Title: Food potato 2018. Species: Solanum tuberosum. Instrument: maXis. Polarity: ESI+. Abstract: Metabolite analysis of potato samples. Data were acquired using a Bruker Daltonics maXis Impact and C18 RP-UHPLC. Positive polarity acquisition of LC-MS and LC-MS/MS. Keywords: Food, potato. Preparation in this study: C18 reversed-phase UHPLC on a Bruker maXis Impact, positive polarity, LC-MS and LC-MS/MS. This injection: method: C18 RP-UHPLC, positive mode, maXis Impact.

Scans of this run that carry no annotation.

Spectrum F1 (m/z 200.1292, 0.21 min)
abundant (>30%): 144.9835, 162.9938, 163.9944 | less abundant (10-30%): 108.9632, 116.9877, 126.9709, 134.9989, 164.9891, 190.9874 | low abundance (<10%): 98.9764, 105.0047, 109.9630, 112.0060, 127.9717, 128.0188, 128.9660, 129.0217, 138.9745, 145.9830, 146.0285, 146.9853, 153.0092, 154.9769, 172.9804, 181.0008, 182.9630, 191.9943, 192.9846, 196.9451

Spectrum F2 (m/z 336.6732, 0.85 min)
abundant (>30%): 136.0757 | less abundant (10-30%): 116.0711, 137.0792, 188.0708, 193.0966 | low abundance (<10%): 70.0649, 110.0727, 112.0866, 119.0492, 120.0828, 129.1021, 146.0587, 163.0387, 205.1001

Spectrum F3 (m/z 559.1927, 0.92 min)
abundant (>30%): 188.0704 | less abundant (10-30%): 146.0596, 189.0737, 205.0970 | low abundance (<10%): 144.0801, 159.0915, 206.0997

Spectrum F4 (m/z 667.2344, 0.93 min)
abundant (>30%): 188.0703, 205.0967 | less abundant (10-30%): 189.0733 | low abundance (<10%): 144.0790, 146.0600, 159.0913, 206.0997

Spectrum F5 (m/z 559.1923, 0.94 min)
abundant (>30%): 188.0703 | less abundant (10-30%): 146.0597, 189.0737, 205.0969 | low abundance (<10%): 144.0800, 159.0915, 206.1004

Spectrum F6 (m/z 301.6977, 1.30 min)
abundant (>30%): 129.1022 | less abundant (10-30%): 84.0819, 121.0282, 139.0396 | low abundance (<10%): 72.0818, 107.0472, 110.0579, 130.1065, 145.0972, 159.1129, 177.1001, 212.1353, 214.1960, 219.0167, 270.1889

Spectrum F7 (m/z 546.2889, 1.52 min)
abundant (>30%): 159.1128, 187.1070, 200.1395, 301.1497 | less abundant (10-30%): 183.1134, 228.1352, 302.1523 | low abundance (<10%): 86.0957, 87.0550, 114.0909, 129.1033, 133.0617, 141.1022, 144.0806, 155.1177, 160.1160, 188.0719, 188.1092, 201.1411, 214.1184, 242.1130, 246.1464, 256.1303, 257.1360, 283.1385, 284.1235, 310.1798, 325.1473, 326.1330, 343.1608, 355.2014, 360.1891, 369.2110, 386.2379, 414.2354, 415.2329

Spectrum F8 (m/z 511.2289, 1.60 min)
abundant (>30%): 144.0804, 217.0972 | less abundant (10-30%): 145.0839, 218.1000 | low abundance (<10%): 151.0706

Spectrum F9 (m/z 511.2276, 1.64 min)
abundant (>30%): 144.0797, 217.0970 | less abundant (10-30%): 120.0801, 151.0750, 218.0987 | low abundance (<10%): 102.0539, 145.0833, 152.0776, 173.0907, 191.1185, 201.0855, 219.1135, 222.1094, 293.1818, 348.1552, 349.1531

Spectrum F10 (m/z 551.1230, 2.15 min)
abundant (>30%): 163.0390 | less abundant (10-30%): 411.0599, 429.0687 | low abundance (<10%): 135.0433, 145.0282, 164.0403, 183.0658, 231.0173, 237.0064, 255.0170, 267.0395, 273.0288, 323.0474, 351.0400, 374.0767, 387.0635, 393.0506, 394.0630, 412.0620, 430.0801

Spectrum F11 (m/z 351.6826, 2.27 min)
abundant (>30%): 136.0746, 163.0385 | less abundant (10-30%): 110.0707, 135.0433, 145.0279, 156.0771 | low abundance (<10%): 84.0823, 86.0988, 117.0320, 119.0479, 129.1017, 137.0770, 164.0417, 177.0544, 193.0483, 207.1134, 235.1070, 269.1613

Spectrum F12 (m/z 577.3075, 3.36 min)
abundant (>30%): 129.0989, 147.0726, 185.1602, 570.3108 | less abundant (10-30%): 84.0792, 86.0946, 120.0777, 130.0463, 183.1447, 187.1030, 207.1073, 213.1541, 215.0972, 276.1638, 284.1177, 302.1273, 313.1431, 325.6718, 326.1650, 334.1846, 341.1374, 358.1634, 363.1941, 376.7276, 404.2191, 448.2384, 456.2709, 485.2248, 491.2499, 502.2863, 553.2852, 571.3129 | low abundance (<10%): 70.0644, 200.1347, 320.1879, 503.2873
